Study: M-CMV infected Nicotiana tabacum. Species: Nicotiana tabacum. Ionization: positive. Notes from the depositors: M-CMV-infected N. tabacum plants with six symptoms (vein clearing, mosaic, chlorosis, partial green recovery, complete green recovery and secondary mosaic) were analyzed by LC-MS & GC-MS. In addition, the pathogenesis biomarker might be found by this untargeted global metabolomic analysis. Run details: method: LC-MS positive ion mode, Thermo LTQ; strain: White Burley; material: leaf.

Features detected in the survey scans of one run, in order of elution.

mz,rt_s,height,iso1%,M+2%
607.4,295,2.0e4,-,-
143.1,295,1.8e4,-,-
613.4,295,1.7e4,-,-
533.7,295,1.7e4,-,-
739.5,295,1.6e4,-,-
491.2,295,1.6e4,-,-
332.3,295,1.6e4,-,-
844.4,295,1.6e4,-,-
425.4,295,1.4e4,-,-
223.1,295,7.0e4,24,-
587.6,295,3.0e4,-,-
323.1,295,3.0e4,-,-
666.4,295,2.2e4,-,-
618.4,295,2.1e4,-,-
547.5,295,1.9e4,-,-
597.4,295,1.9e4,-,-
247.2,295,1.7e4,-,-
193.0,296,2.3e4,-,-
484.5,296,1.8e4,-,-
524.3,296,6.2e4,-,-
461.4,296,5.4e4,-,-
528.8,296,3.6e4,-,-
668.9,296,3.2e4,-,-
536.3,296,2.4e4,-,-
682.0,296,2.3e4,-,-
458.3,296,2.2e4,-,-
906.9,296,2.2e4,-,-
620.2,296,2.2e4,-,-
759.7,296,2.2e4,-,-
141.0,296,1.9e4,-,-
708.7,296,1.8e4,-,-
661.8,296,1.7e4,-,-
657.4,296,1.6e4,-,-
336.3,296,1.6e4,-,-
819.6,296,1.6e4,-,-
453.3,296,1.5e4,-,-
380.4,296,1.5e4,-,-
728.8,296,4.6e4,-,-
127.0,296,4.5e4,-,-
725.4,296,4.3e4,69,-
760.8,296,3.6e4,-,-
734.3,296,3.4e4,-,-
723.5,296,3.4e4,-,-
724.5,296,3.1e4,-,-
773.7,296,3.1e4,-,-
200.2,296,3.1e4,-,-
374.2,296,3.0e4,-,-
642.6,296,2.9e4,-,-
423.4,296,2.8e4,-,-
756.7,296,2.7e4,-,-
727.8,296,2.4e4,-,-
441.3,296,2.4e4,-,-
844.8,296,2.3e4,-,-
658.4,296,1.9e4,-,-
627.4,296,1.7e4,-,-
612.4,296,1.6e4,-,-
463.4,296,1.6e4,-,-
717.4,296,1.6e4,-,-
585.5,296,1.5e4,-,-
773.3,297,6.5e4,-,-
386.3,297,5.0e4,-,-
684.2,297,3.8e4,-,-
747.0,297,3.3e4,-,-
676.6,297,2.5e4,-,-
689.6,297,2.2e4,-,-
714.3,297,2.2e4,-,-
757.3,297,2.1e4,-,-
772.3,297,2.1e4,-,-
740.9,297,2.1e4,-,-
722.0,297,2.0e4,-,-
483.5,297,1.8e4,-,-
637.3,297,1.7e4,-,-
683.0,297,5.1e4,-,-
213.1,297,5.1e4,-,-
883.5,297,3.4e4,-,-
790.4,297,3.2e4,56,-
588.2,297,3.2e4,-,-
742.5,297,3.2e4,61,-
677.5,297,2.1e4,-,-
854.3,297,2.1e4,-,-
744.7,297,2.0e4,-,-
690.5,297,2.0e4,-,-
420.5,297,2.0e4,-,-
455.4,297,1.9e4,-,-
415.6,297,1.8e4,-,-
368.3,297,1.8e4,-,-
446.4,297,1.8e4,-,-
853.5,297,1.7e4,-,-
608.8,297,1.5e4,-,-
601.4,297,1.5e4,-,-
777.5,297,1.4e4,-,-
733.9,298,3.6e4,-,-
648.1,298,2.9e4,-,-
613.9,298,2.0e4,-,-
555.6,298,1.9e4,-,-
622.9,298,1.7e4,-,-
418.5,298,1.6e4,-,-
905.7,298,1.4e4,-,-
547.5,298,5.7e4,50,-
335.2,298,4.2e4,-,-
655.6,298,3.1e4,-,-
653.6,298,2.8e4,-,-
771.3,298,2.3e4,-,-
676.9,298,2.3e4,70,-
451.3,298,2.1e4,-,-
467.3,298,2.0e4,-,-
649.5,298,2.0e4,-,-
609.5,298,1.7e4,-,-
707.9,298,1.7e4,-,-
606.5,298,1.6e4,-,-
720.3,298,1.6e4,-,-
739.8,298,1.6e4,-,-
302.4,299,8.0e4,-,-
469.2,299,6.8e4,-,-
486.6,299,6.3e4,-,-
401.4,299,5.5e4,-,-
307.3,299,4.8e4,-,-
487.3,299,4.5e4,52,-
583.6,299,3.1e4,-,-
308.3,299,3.0e4,-,-
396.3,299,2.9e4,-,-
589.3,299,2.8e4,-,-
444.4,299,2.3e4,-,-
570.5,299,1.9e4,-,-
500.5,299,1.9e4,-,-
713.6,299,1.7e4,-,-
433.4,299,1.6e4,-,-
248.1,299,1.5e4,-,-
564.4,299,1.5e4,-,-
190.2,299,1.5e4,-,-
343.4,299,7.5e4,-,-
508.4,299,3.7e4,-,-
438.3,299,3.6e4,-,-
443.7,299,3.2e4,-,-
365.4,299,2.6e4,-,-
538.2,299,2.3e4,-,-
612.3,299,2.0e4,-,-
521.0,299,2.0e4,-,-
920.9,299,1.9e4,53,-
885.6,299,1.7e4,-,-
711.7,299,1.7e4,-,-
442.4,299,1.7e4,-,-
564.0,299,1.7e4,-,-
622.5,299,1.6e4,-,-
174.1,299,1.5e4,-,-
903.4,299,1.5e4,-,-
596.4,299,1.5e4,-,-
571.5,299,1.5e4,-,-
737.5,299,1.4e4,-,-
309.3,300,5.0e4,-,-
887.7,300,4.3e4,52,-
443.4,300,3.5e4,-,-
300.4,300,3.5e4,-,-
521.4,300,2.7e4,-,-
122.1,300,2.6e4,-,-
501.1,300,2.6e4,-,-
668.4,300,2.4e4,-,-
565.5,300,1.5e4,-,-
312.2,300,5.7e4,-,-
235.2,300,4.6e4,-,-
342.2,300,3.9e4,-,-
435.4,300,1.5e4,-,-
183.1,300,6.1e4,-,-
846.5,300,2.9e4,-,-
628.3,300,2.5e4,-,-
629.4,300,1.7e4,-,-
184.2,300,1.6e4,-,-
461.4,301,5.1e4,-,-
347.3,301,3.3e4,-,-
611.4,301,3.1e4,-,-
457.3,301,3.0e4,-,-
269.3,301,3.0e4,-,-
452.2,301,2.0e4,-,-
844.5,301,1.7e4,-,-
845.6,301,1.7e4,-,-
273.4,301,1.5e4,-,-
266.2,301,6.4e4,28,-
322.2,301,6.0e4,-,-
291.3,301,5.3e4,-,-
271.3,301,4.7e4,-,-
209.2,301,4.0e4,-,-
455.8,301,2.7e4,-,-
810.3,301,2.6e4,77,-
610.1,301,2.5e4,-,-
523.7,301,2.3e4,-,-
681.6,301,2.2e4,-,-
506.4,301,1.9e4,-,-
233.1,301,1.6e4,-,-
573.0,301,1.6e4,-,-
886.5,301,1.5e4,-,-
561.5,301,1.4e4,-,-
815.5,302,3.7e4,45,-
879.9,302,3.4e4,-,-
430.2,302,2.2e4,-,-
591.3,302,1.7e4,-,-
853.8,302,1.6e4,-,-
422.3,302,1.6e4,-,-
244.2,302,7.4e4,-,-
694.4,302,6.7e4,-,-
311.4,302,6.4e4,-,-
669.6,302,6.1e4,67,-
272.3,302,4.2e4,-,-
667.9,302,3.0e4,-,-
428.7,302,2.4e4,-,-
728.2,302,1.7e4,-,-
568.3,302,1.6e4,-,-
273.2,302,1.6e4,-,-
698.0,303,5.6e4,-,-
251.2,303,3.8e4,-,-
318.4,303,3.1e4,-,-
385.4,303,3.1e4,-,-
697.0,303,2.8e4,-,-
314.3,303,2.6e4,-,-
387.2,303,2.4e4,-,-
554.5,303,2.2e4,-,-
429.3,303,2.2e4,-,-
412.3,303,2.1e4,-,-
595.6,303,1.8e4,-,-
426.4,303,1.8e4,-,-
879.3,303,1.7e4,-,-
360.3,303,4.7e4,-,-
335.3,303,4.5e4,-,-
349.4,303,4.1e4,-,-
313.2,303,3.1e4,-,-
416.3,303,2.8e4,-,-
585.5,303,2.7e4,-,-
417.5,303,2.7e4,-,-
590.3,303,2.6e4,-,-
815.7,303,2.6e4,-,-
657.7,303,2.3e4,-,-
859.7,303,1.9e4,-,-
484.3,303,1.9e4,-,-
364.4,303,1.9e4,-,-
294.4,303,1.7e4,-,-
793.3,303,1.6e4,-,-
679.8,303,1.6e4,-,-
820.8,303,1.4e4,-,-
652.9,303,1.4e4,-,-
327.5,303,5.0e4,-,-
421.4,303,4.5e4,-,-
298.5,303,4.5e4,-,-
433.2,303,2.2e4,-,-
325.4,303,2.1e4,-,-
635.4,303,1.9e4,-,-
490.8,303,1.9e4,-,-
398.2,303,1.8e4,-,-
619.6,303,1.8e4,-,-
673.6,304,5.4e4,-,-
639.5,304,4.7e4,-,-
643.5,304,3.3e4,41,-
293.3,304,2.5e4,-,-
671.6,304,2.0e4,-,-
443.4,304,1.9e4,-,-
598.4,304,1.9e4,-,-
475.2,304,1.7e4,-,-
610.4,304,1.7e4,-,-
194.1,304,1.6e4,-,-
649.3,304,1.5e4,-,-
637.8,304,4.6e4,-,-
458.2,304,3.7e4,-,-
480.4,304,2.4e4,-,-
485.3,304,2.2e4,-,-
489.6,304,2.0e4,-,-
481.5,304,1.6e4,-,-
281.2,304,1.6e4,-,-
312.2,305,7.2e4,-,-
409.4,305,5.3e4,-,-
904.1,305,3.7e4,45,-
278.5,305,3.3e4,-,-
274.4,305,3.0e4,-,-
404.3,305,3.0e4,-,-
527.5,305,2.8e4,44,-
603.4,305,2.7e4,-,-
713.6,305,2.6e4,-,-
599.4,305,2.3e4,-,-
818.5,305,2.1e4,-,-
630.6,305,1.9e4,-,-
414.4,305,1.6e4,-,-
887.9,305,1.5e4,-,-
901.9,305,1.5e4,-,-
893.8,305,1.5e4,-,-
503.5,305,5.0e4,-,-
369.5,305,3.6e4,-,-
165.0,305,3.5e4,-,-
195.2,305,3.1e4,-,-
237.2,305,2.8e4,-,-
397.2,305,2.6e4,-,-
265.4,305,2.1e4,-,-
366.3,305,1.9e4,-,-
300.4,305,1.8e4,-,-
840.6,305,1.7e4,-,-
242.3,305,1.7e4,-,-
255.2,305,1.7e4,-,-
707.5,305,1.6e4,-,-
587.5,305,1.6e4,-,-
299.3,306,2.5e4,-,-
881.3,306,2.5e4,-,-
250.2,306,2.2e4,-,-
651.6,306,1.9e4,-,-
390.5,306,1.9e4,-,-
359.3,306,6.8e4,-,-
320.2,306,6.2e4,-,-
381.4,306,4.0e4,42,-
243.3,306,2.6e4,-,-
392.3,306,1.9e4,-,-
411.4,306,1.6e4,-,-
463.4,306,1.4e4,-,-
715.6,307,6.4e4,-,-
710.2,307,4.5e4,-,-
734.2,307,4.2e4,57,-
708.7,307,2.5e4,-,-
258.2,307,2.4e4,-,-
211.2,307,2.4e4,-,-
267.3,307,2.3e4,-,-
674.8,307,2.1e4,-,-
792.0,307,2.1e4,-,-
607.3,307,2.0e4,-,-
677.6,307,1.5e4,-,-
739.4,307,3.2e4,-,-
254.2,307,3.2e4,-,-
709.6,307,2.8e4,-,-
649.7,307,2.3e4,-,-
708.0,307,1.9e4,-,-
719.5,307,1.8e4,-,-
495.3,307,1.5e4,-,-
637.3,307,1.4e4,-,-
436.3,307,8.1e4,-,-
315.2,307,5.1e4,-,-
441.5,307,4.1e4,-,-
614.8,307,3.8e4,60,-
593.5,307,3.0e4,-,-
745.3,307,2.8e4,-,-
729.4,307,2.3e4,-,-
588.2,307,2.1e4,-,-
212.2,307,1.8e4,-,-
726.8,307,1.8e4,-,-
605.5,307,1.7e4,-,-
606.5,307,1.7e4,-,-
524.3,307,1.7e4,-,-
908.6,307,1.7e4,-,-
499.7,307,1.7e4,-,-
878.5,307,1.6e4,-,-
763.7,307,1.4e4,-,-
852.2,308,8.0e4,-,-
758.5,308,4.9e4,-,-
745.7,308,4.6e4,-,-
744.8,308,3.9e4,-,-
577.4,308,3.8e4,-,-
466.4,308,3.7e4,48,-
474.3,308,3.1e4,-,-
446.4,308,2.7e4,-,-
906.2,308,2.6e4,-,-
149.1,308,2.6e4,-,-
232.1,308,2.6e4,-,-
903.2,308,2.4e4,-,-
945.7,308,2.4e4,40,-
747.7,308,2.3e4,72,-
854.3,308,2.3e4,87,-
674.5,308,2.2e4,-,-
594.6,308,1.9e4,-,-
488.3,308,1.8e4,-,-
513.5,308,1.7e4,-,-
868.1,308,1.7e4,-,-
742.5,308,1.4e4,-,-
766.2,308,1.4e4,-,-
794.3,308,8.1e4,45,-
799.7,308,7.9e4,45,-
502.3,308,5.9e4,-,-
253.3,308,5.8e4,-,-
415.4,308,5.5e4,-,-
231.2,308,4.7e4,-,-
749.9,308,2.8e4,-,-
905.5,308,2.8e4,-,-
815.9,308,2.3e4,-,-
743.6,308,2.1e4,-,-
453.3,308,2.1e4,-,-
930.3,308,1.8e4,-,-
775.5,308,1.5e4,-,-
447.5,308,1.5e4,-,-
814.5,308,1.5e4,-,-
573.5,308,1.4e4,-,-
239.3,309,6.5e4,23,-
285.3,309,6.2e4,-,-
330.2,309,5.8e4,-,-
217.1,309,5.0e4,-,-
470.4,309,3.1e4,-,-
469.4,309,2.5e4,-,-
352.3,309,2.3e4,-,-
721.0,309,2.2e4,-,-
621.0,309,1.9e4,-,-
937.7,309,1.5e4,-,-
219.2,309,1.4e4,-,-
880.8,309,3.5e4,-,-
662.6,309,3.4e4,-,-
712.9,309,2.4e4,-,-
799.1,309,2.1e4,-,-
417.1,309,2.0e4,-,-
797.7,309,1.8e4,-,-
633.7,309,1.7e4,-,-
256.3,309,1.7e4,-,-
